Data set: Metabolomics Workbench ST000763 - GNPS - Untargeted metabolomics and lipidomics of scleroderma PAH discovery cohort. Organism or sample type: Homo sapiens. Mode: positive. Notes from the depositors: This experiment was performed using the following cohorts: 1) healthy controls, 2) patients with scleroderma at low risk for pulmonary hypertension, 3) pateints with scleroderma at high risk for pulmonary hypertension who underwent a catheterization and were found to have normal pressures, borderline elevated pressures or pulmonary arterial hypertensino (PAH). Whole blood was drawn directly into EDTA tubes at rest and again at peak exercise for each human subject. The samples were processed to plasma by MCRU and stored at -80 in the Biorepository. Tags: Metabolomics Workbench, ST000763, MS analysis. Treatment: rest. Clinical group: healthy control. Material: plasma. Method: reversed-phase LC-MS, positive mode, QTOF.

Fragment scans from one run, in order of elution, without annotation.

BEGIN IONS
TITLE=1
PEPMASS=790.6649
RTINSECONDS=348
184.0735 27
607.4693 8
703.5759 100
731.4608 8
780.5557 5
781.5602 4
782.5703 18
783.5761 4
790.6752 5
END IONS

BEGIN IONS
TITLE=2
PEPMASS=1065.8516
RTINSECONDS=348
184.0734 15
542.4932 4
666.4899 15
703.5778 100
704.5701 4
725.5581 64
1065.8472 39
END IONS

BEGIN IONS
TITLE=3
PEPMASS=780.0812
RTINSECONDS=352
184.0734 100
595.4647 4
596.4745 14
719.4657 4
720.4704 14
721.4610 3
756.5505 10
757.5615 6
758.5648 7
759.5565 5
778.5377 12
END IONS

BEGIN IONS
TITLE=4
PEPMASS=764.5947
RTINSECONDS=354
184.0737 52
337.2753 8
623.5033 100
706.5360 32
751.5726 5
END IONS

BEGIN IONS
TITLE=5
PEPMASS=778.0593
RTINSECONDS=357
184.0743 21
568.5087 11
595.4726 8
603.5222 4
621.4832 14
692.4955 20
719.4575 10
745.4855 8
751.5722 100
752.5607 6
753.5741 3
END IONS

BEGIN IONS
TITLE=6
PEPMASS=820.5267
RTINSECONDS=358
184.0744 25
732.5551 15
733.5582 100
761.4541 9
END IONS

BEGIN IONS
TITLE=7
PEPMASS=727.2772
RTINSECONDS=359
146.9803 3
544.5089 43
586.5091 3
668.4991 100
END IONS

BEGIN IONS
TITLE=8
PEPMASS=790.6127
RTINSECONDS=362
184.0734 40
369.3520 22
404.3889 9
605.5407 8
649.5178 12
732.5524 100
END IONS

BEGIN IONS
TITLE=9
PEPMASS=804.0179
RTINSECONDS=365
184.0739 57
185.0770 6
621.4879 20
745.4794 20
758.5704 12
782.5676 100
783.5703 90
784.5801 40
END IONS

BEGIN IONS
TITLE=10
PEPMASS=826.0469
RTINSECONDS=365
184.0734 78
463.3352 4
478.3181 4
478.3523 6
504.3402 5
550.3235 5
550.3484 6
641.5085 5
642.5537 8
739.5707 6
745.4935 7
766.5206 15
767.5931 26
780.5614 2
781.5776 16
782.5477 4
782.5640 13
783.5599 11
783.5912 15
805.5458 10
808.5825 4
809.6049 6
826.0417 100
END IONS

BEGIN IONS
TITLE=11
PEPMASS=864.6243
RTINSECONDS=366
184.0735 10
522.5243 11
540.5359 23
806.5698 100
864.6293 58
END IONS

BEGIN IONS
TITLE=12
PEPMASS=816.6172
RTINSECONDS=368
184.0732 16
758.5718 100
816.6107 34
END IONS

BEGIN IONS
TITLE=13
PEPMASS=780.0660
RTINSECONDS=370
184.0732 42
185.0768 5
597.4854 6
721.4795 8
758.5690 67
759.5718 100
760.5762 49
END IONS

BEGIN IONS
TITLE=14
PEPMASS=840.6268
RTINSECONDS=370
184.0733 17
655.5613 9
782.5677 100
END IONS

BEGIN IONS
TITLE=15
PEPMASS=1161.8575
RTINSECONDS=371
184.0734 22
758.5688 96
759.5690 43
760.5717 11
761.5797 4
780.5344 16
780.5678 9
781.5586 29
782.5685 100
783.5762 50
784.5765 6
785.5670 4
804.5396 4
805.5356 6
805.5676 8
806.5625 14
808.5992 19
END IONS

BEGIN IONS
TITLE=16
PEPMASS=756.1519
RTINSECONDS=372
184.0731 100
185.0756 7
575.4979 3
738.6064 3
END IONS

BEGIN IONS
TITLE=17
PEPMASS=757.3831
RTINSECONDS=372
184.0728 100
185.0776 20
186.0814 4
755.1789 5
END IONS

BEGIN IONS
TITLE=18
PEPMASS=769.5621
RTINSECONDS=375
184.0733 100
185.0758 10
586.4933 4
597.4874 9
600.5073 9
654.5582 8
710.4836 9
721.4792 17
758.5673 94
759.5751 6
END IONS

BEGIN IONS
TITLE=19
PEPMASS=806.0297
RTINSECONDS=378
184.0726 37
185.0755 5
623.5049 6
747.4946 7
784.5836 55
785.5873 100
786.5941 40
END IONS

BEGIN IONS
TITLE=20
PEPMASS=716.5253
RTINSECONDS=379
184.0739 11
575.5029 100
716.5314 54
END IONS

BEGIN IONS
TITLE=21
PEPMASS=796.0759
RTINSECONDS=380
184.0737 51
623.5016 12
624.5057 7
747.4974 13
748.4969 8
784.5846 100
785.5886 78
790.5744 7
796.0770 20
END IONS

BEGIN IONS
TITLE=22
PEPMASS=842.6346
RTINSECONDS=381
184.0738 11
784.5865 100
842.6375 26
END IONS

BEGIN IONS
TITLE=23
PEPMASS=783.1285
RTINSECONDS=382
184.0734 100
185.0764 5
758.5779 5
759.5743 7
780.5543 11
781.5575 7
END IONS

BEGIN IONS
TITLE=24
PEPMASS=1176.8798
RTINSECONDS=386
184.0751 24
694.5285 5
731.6015 13
734.5576 5
734.5901 7
735.5678 11
742.5574 15
742.5935 13
743.5602 14
753.5981 12
754.5785 7
766.5696 68
767.5442 5
767.5802 55
768.5768 44
772.5663 10
772.6006 11
784.5865 100
785.5925 80
786.5811 46
787.5973 5
788.5432 7
788.5706 7
789.5740 8
794.5601 5
796.5745 23
797.5864 4
808.5915 11
809.5906 19
810.5599 4
810.5953 27
811.5718 13
811.6049 13
814.5848 9
820.5696 5
830.5547 21
END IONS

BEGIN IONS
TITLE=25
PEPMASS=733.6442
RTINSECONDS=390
184.0735 100
185.0770 34
186.0775 14
715.6013 6
END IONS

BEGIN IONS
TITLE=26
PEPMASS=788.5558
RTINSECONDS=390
146.9854 5
184.0728 65
185.0765 24
186.0784 20
187.0827 7
579.5172 9
603.5301 45
605.4636 5
605.4908 16
605.5115 8
647.5040 11
729.4822 100
735.5654 5
742.5912 5
743.5781 7
745.4810 6
765.5550 10
765.5710 5
769.5741 5
772.5737 6
772.6056 5
774.5994 8
784.5728 11
785.5704 5
786.0297 11
786.5669 8
END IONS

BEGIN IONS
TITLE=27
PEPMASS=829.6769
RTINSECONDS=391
184.0735 27
601.5178 3
742.5733 75
770.5914 2
771.5992 11
829.6779 100
END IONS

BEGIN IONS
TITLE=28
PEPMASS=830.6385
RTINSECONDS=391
184.0735 19
743.5783 18
771.4818 4
772.5842 100
END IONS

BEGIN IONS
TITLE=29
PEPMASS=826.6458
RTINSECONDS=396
184.0742 15
627.5308 1
641.5505 4
725.5299 5
766.5912 8
768.5923 42
794.5906 2
826.6382 100
END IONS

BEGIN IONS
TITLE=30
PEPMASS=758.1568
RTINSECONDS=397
125.0002 3
184.0737 100
185.0770 4
END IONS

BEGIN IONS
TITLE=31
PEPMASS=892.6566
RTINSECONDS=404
184.0699 21
506.3500 4
526.3264 12
550.5859 6
568.5625 10
588.3419 4
608.3185 14
697.4529 8
750.4930 5
750.5549 5
761.5901 3
794.6129 15
794.6608 6
808.5837 6
810.5767 40
810.6121 21
833.5707 7
834.5721 24
834.6047 100
857.6208 4
874.6408 18
892.6626 58
END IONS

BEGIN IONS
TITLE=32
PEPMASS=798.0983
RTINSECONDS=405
184.0730 34
603.5327 3
625.5199 11
626.5180 7
749.5092 13
750.5185 11
786.5978 100
787.5992 92
798.0908 20
END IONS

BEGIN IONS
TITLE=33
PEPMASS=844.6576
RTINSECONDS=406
184.0735 13
786.5997 100
844.6467 29
END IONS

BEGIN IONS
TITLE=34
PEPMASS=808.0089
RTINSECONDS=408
184.0730 43
185.0766 5
786.6013 85
787.6042 100
788.6051 49
END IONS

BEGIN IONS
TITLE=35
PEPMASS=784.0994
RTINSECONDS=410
184.0728 100
185.0761 8
END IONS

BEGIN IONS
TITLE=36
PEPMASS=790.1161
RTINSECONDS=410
124.9993 4
184.0736 100
185.0761 35
186.0775 24
605.5502 8
774.5959 6
775.5968 9
775.6286 4
776.6062 6
786.5995 15
787.6033 18
788.6055 6
END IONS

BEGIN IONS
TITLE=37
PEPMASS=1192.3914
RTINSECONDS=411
184.0750 7
744.5910 3
761.5873 3
762.5975 2
766.5656 3
774.5841 2
776.6019 2
786.6008 63
787.6042 22
788.5744 5
788.6130 11
789.6067 2
797.6208 2
801.6538 3
808.5623 5
808.5909 11
809.5925 14
809.6266 3
810.5858 13
810.6174 9
811.5782 5
811.6064 2
811.6253 9
812.6127 19
812.6486 6
813.6212 3
836.6010 3
1192.3768 100
END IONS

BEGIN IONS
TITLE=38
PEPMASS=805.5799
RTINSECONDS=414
184.0728 18
185.0772 3
414.2716 5
622.5505 3
718.5690 3
746.5320 5
746.5923 10
747.6080 100
END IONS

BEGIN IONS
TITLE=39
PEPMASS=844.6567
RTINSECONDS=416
184.0731 15
786.6031 100
END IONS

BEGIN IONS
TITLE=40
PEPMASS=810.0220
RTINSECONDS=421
184.0732 100
185.0788 6
601.5167 4
604.5439 4
626.5223 14
651.5160 6
722.5369 9
750.5098 13
759.6479 11
760.6246 5
760.6533 4
762.6064 7
763.5951 4
775.5436 7
776.5484 5
781.6162 7
782.6326 4
784.5786 40
785.5846 30
785.6120 12
786.6005 6
787.6232 6
788.6025 7
789.6030 4
800.5367 9
END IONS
